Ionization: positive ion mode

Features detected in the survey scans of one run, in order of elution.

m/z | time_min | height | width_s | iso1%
513.526 | 16.56 | 1.3e1 | 5 | -
146.987 | 16.57 | 3.9e1 | 14 | -
654.634 | 16.57 | 2.6e1 | 5 | -
539.537 | 16.57 | 2.1e1 | 4 | -
243.891 | 16.57 | 2.0e1 | 3 | -
698.667 | 16.57 | 1.6e1 | 7 | -
149.026 | 16.57 | 1.2e1 | 6 | -
245.894 | 16.57 | 7.1e0 | 4 | -
251.188 | 16.57 | 6.1e0 | 3 | -
520.499 | 16.57 | 2.1e1 | 8 | -
582.611 | 16.58 | 3.7e1 | 10 | -
562.542 | 16.58 | 3.3e1 | 4 | -
589.547 | 16.58 | 2.8e1 | 2 | -
182.203 | 16.58 | 2.5e1 | 5 | -
406.340 | 16.58 | 2.2e1 | 5 | -
284.914 | 16.58 | 9.1e0 | 6 | -
564.564 | 16.59 | 3.7e1 | 4 | -
660.642 | 16.59 | 3.0e1 | 5 | -
484.494 | 16.59 | 1.5e1 | 4 | -
668.600 | 16.59 | 1.1e1 | 5 | -
536.524 | 16.60 | 3.5e1 | 4 | -
593.595 | 16.60 | 3.1e1 | 4 | -
615.574 | 16.60 | 2.3e1 | 4 | -
496.489 | 16.60 | 1.7e1 | 6 | -
672.639 | 16.60 | 1.6e1 | 5 | -
607.609 | 16.61 | 3.2e1 | 7 | -
565.577 | 16.61 | 2.4e1 | 3 | -
726.689 | 16.61 | 1.4e1 | 4 | -
518.474 | 16.61 | 1.4e1 | 4 | -
359.251 | 16.61 | 1.2e1 | 5 | -
470.487 | 16.61 | 8.1e0 | 7 | -
644.613 | 16.62 | 3.2e1 | 6 | -
571.506 | 16.62 | 2.6e1 | 3 | -
623.635 | 16.62 | 2.6e1 | 3 | -
512.535 | 16.62 | 2.5e1 | 6 | -
927.248 | 16.62 | 1.0e1 | 4 | -
591.572 | 16.63 | 2.9e1 | 4 | -
676.679 | 16.63 | 2.8e1 | 6 | -
149.937 | 16.63 | 8.8e0 | 7 | -
684.648 | 16.63 | 2.2e1 | 10 | -
716.698 | 16.63 | 1.6e1 | 5 | -
149.943 | 16.63 | 7.7e0 | 5 | -
672.658 | 16.64 | 2.7e1 | 6 | -
510.506 | 16.64 | 1.9e1 | 4 | -
532.500 | 16.64 | 1.6e1 | 4 | -
157.091 | 16.64 | 8.1e0 | 4 | -
524.527 | 16.65 | 3.2e1 | 4 | -
562.533 | 16.65 | 2.7e1 | 4 | -
422.334 | 16.65 | 1.4e1 | 5 | -
544.484 | 16.65 | 1.4e1 | 3 | -
509.474 | 16.65 | 1.3e1 | 6 | -
734.662 | 16.65 | 7.1e0 | 4 | -
167.043 | 16.66 | 4.3e1 | 4 | -
567.583 | 16.66 | 2.8e1 | 12 | -
641.593 | 16.66 | 1.3e1 | 4 | -
748.738 | 16.66 | 9.4e0 | 2 | -
783.594 | 16.67 | 3.7e1 | 4 | -
574.546 | 16.67 | 2.3e1 | 4 | -
624.642 | 16.68 | 3.9e1 | 6 | -
182.195 | 16.68 | 3.8e1 | 14 | -
564.554 | 16.68 | 3.6e1 | 10 | -
583.595 | 16.68 | 2.3e1 | 3 | -
643.597 | 16.68 | 2.0e1 | 3 | -
136.025 | 16.68 | 1.4e1 | 4 | -
587.557 | 16.68 | 1.0e1 | 5 | -
539.544 | 16.68 | 2.8e1 | 6 | -
563.540 | 16.68 | 2.2e1 | 7 | -
570.491 | 16.68 | 1.4e1 | 2 | -
655.627 | 16.68 | 1.2e1 | 5 | -
552.560 | 16.69 | 4.2e1 | 6 | -
566.578 | 16.69 | 3.7e1 | 6 | -
690.689 | 16.69 | 3.4e1 | 13 | -
574.538 | 16.69 | 2.3e1 | 6 | -
487.375 | 16.69 | 1.8e1 | 7 | -
650.678 | 16.70 | 3.3e1 | 4 | -
565.557 | 16.70 | 3.0e1 | 7 | -
673.675 | 16.70 | 1.7e1 | 5 | -
708.735 | 16.70 | 1.2e1 | 3 | -
490.433 | 16.70 | 9.1e0 | 5 | -
568.590 | 16.71 | 3.1e1 | 5 | -
581.597 | 16.71 | 2.5e1 | 5 | -
522.510 | 16.71 | 2.2e1 | 5 | -
665.687 | 16.71 | 1.8e1 | 7 | -
587.535 | 16.71 | 1.6e1 | 4 | -
696.675 | 16.71 | 1.5e1 | 4 | -
646.632 | 16.72 | 3.7e1 | 3 | -
656.618 | 16.72 | 2.1e1 | 11 | -
167.039 | 16.72 | 1.5e1 | 4 | -
243.896 | 16.72 | 1.2e1 | 6 | -
514.533 | 16.72 | 1.1e1 | 3 | -
261.149 | 16.72 | 8.8e0 | 4 | -
595.615 | 16.73 | 3.4e1 | 9 | -
526.537 | 16.73 | 2.7e1 | 8 | -
602.581 | 16.74 | 3.2e1 | 5 | -
660.646 | 16.74 | 3.1e1 | 6 | -
547.520 | 16.74 | 1.8e1 | 8 | -
506.473 | 16.74 | 1.6e1 | 6 | -
102.093 | 16.74 | 1.4e1 | 6 | -
538.542 | 16.75 | 3.3e1 | 4 | -
674.664 | 16.75 | 2.4e1 | 11 | -
579.579 | 16.76 | 2.9e1 | 7 | -
693.696 | 16.76 | 1.8e1 | 5 | -
508.505 | 16.76 | 1.7e1 | 4 | -
112.024 | 16.76 | 1.0e1 | 6 | -
147.938 | 16.76 | 7.1e0 | 4 | -
657.608 | 16.77 | 1.9e1 | 4 | -
665.658 | 16.77 | 1.8e1 | 3 | -
359.247 | 16.77 | 1.4e1 | 4 | -
591.569 | 16.78 | 4.4e1 | 5 | -
610.641 | 16.78 | 3.6e1 | 8 | -
621.622 | 16.78 | 3.5e1 | 5 | -
593.575 | 16.78 | 3.3e1 | 3 | -
149.934 | 16.78 | 8.1e0 | 7 | -
139.999 | 16.78 | 7.1e0 | 3 | -
100.509 | 16.78 | 5.1e0 | 4 | -
576.561 | 16.79 | 3.3e1 | 9 | -
702.705 | 16.79 | 2.2e1 | 4 | -
537.534 | 16.79 | 2.1e1 | 4 | -
678.697 | 16.79 | 2.0e1 | 5 | -
494.466 | 16.79 | 1.9e1 | 4 | -
436.355 | 16.79 | 1.2e1 | 3 | -
544.503 | 16.79 | 1.1e1 | 6 | -
541.138 | 16.79 | 3.7e1 | 4 | -
543.140 | 16.79 | 1.2e1 | 4 | -
167.036 | 16.79 | 7.1e0 | 6 | -
619.599 | 16.80 | 3.3e1 | 14 | -
607.598 | 16.80 | 3.3e1 | 7 | -
633.625 | 16.80 | 2.8e1 | 5 | -
498.497 | 16.80 | 2.3e1 | 2 | -
521.500 | 16.80 | 1.6e1 | 5 | -
602.569 | 16.81 | 3.9e1 | 9 | -
676.667 | 16.81 | 3.4e1 | 10 | -
569.578 | 16.81 | 1.9e1 | 5 | -
720.730 | 16.81 | 1.4e1 | 3 | -
655.624 | 16.81 | 1.4e1 | 5 | -
458.362 | 16.81 | 5.1e0 | 4 | -
538.550 | 16.82 | 3.4e1 | 6 | -
642.586 | 16.82 | 2.3e1 | 4 | -
624.666 | 16.82 | 2.2e1 | 4 | -
568.586 | 16.83 | 3.8e1 | 8 | -
414.289 | 16.83 | 3.4e1 | 4 | -
524.532 | 16.83 | 3.4e1 | 10 | -
629.592 | 16.83 | 1.7e1 | 8 | -
265.974 | 16.83 | 1.6e1 | 6 | -
542.566 | 16.83 | 1.6e1 | 5 | -
667.687 | 16.83 | 1.5e1 | 4 | -
143.969 | 16.83 | 9.1e0 | 7 | -
142.099 | 16.83 | 8.1e0 | 4 | -
634.643 | 16.84 | 4.2e1 | 6 | -
607.613 | 16.84 | 3.4e1 | 7 | -
524.522 | 16.84 | 2.6e1 | 8 | -
534.511 | 16.84 | 2.5e1 | 4 | -
549.520 | 16.84 | 2.3e1 | 3 | -
111.025 | 16.84 | 2.3e1 | 4 | -
597.634 | 16.84 | 2.0e1 | 6 | -
571.499 | 16.84 | 1.6e1 | 7 | -
713.678 | 16.84 | 1.0e1 | 5 | -
470.474 | 16.84 | 9.1e0 | 6 | -
632.617 | 16.85 | 3.9e1 | 9 | -
637.638 | 16.85 | 3.1e1 | 7 | -
577.549 | 16.85 | 2.9e1 | 8 | -
644.601 | 16.85 | 2.7e1 | 4 | -
526.432 | 16.85 | 1.8e1 | 5 | -
599.520 | 16.85 | 1.6e1 | 6 | -
518.478 | 16.85 | 1.3e1 | 6 | -
243.133 | 16.85 | 9.2e0 | 6 | -
674.668 | 16.86 | 3.3e1 | 4 | -
548.526 | 16.86 | 3.0e1 | 8 | -
560.538 | 16.86 | 2.9e1 | 4 | -
536.525 | 16.86 | 2.9e1 | 5 | -
589.549 | 16.86 | 2.8e1 | 4 | -
695.684 | 16.86 | 2.2e1 | 5 | -
698.645 | 16.86 | 1.2e1 | 3 | -
338.348 | 16.87 | 4.0e1 | 3 | -
522.509 | 16.87 | 3.4e1 | 4 | -
650.666 | 16.87 | 3.4e1 | 8 | 45
605.580 | 16.87 | 3.3e1 | 5 | -
658.632 | 16.87 | 2.9e1 | 4 | -
595.598 | 16.87 | 2.8e1 | 5 | -
102.092 | 16.87 | 2.0e1 | 5 | -
355.281 | 16.87 | 1.4e1 | 4 | -
112.115 | 16.87 | 8.7e0 | 4 | -
315.193 | 16.87 | 6.9e0 | 5 | -
596.609 | 16.88 | 4.3e1 | 4 | -
616.584 | 16.88 | 3.6e1 | 11 | -
625.667 | 16.88 | 2.2e1 | 4 | -
484.487 | 16.88 | 1.5e1 | 4 | -
498.517 | 16.88 | 1.3e1 | 3 | -
576.568 | 16.89 | 3.5e1 | 8 | -
146.986 | 16.89 | 3.3e1 | 4 | -
523.510 | 16.89 | 2.8e1 | 4 | -
556.578 | 16.89 | 2.4e1 | 4 | -
663.513 | 16.89 | 1.3e1 | 5 | -
555.571 | 16.90 | 2.0e1 | 6 | -
217.115 | 16.90 | 1.9e1 | 3 | -
583.611 | 16.90 | 1.8e1 | 9 | -
105.959 | 16.90 | 1.4e1 | 7 | -
740.711 | 16.90 | 1.0e1 | 4 | -
725.688 | 16.90 | 6.9e0 | 4 | -
605.587 | 16.90 | 2.8e1 | 5 | -
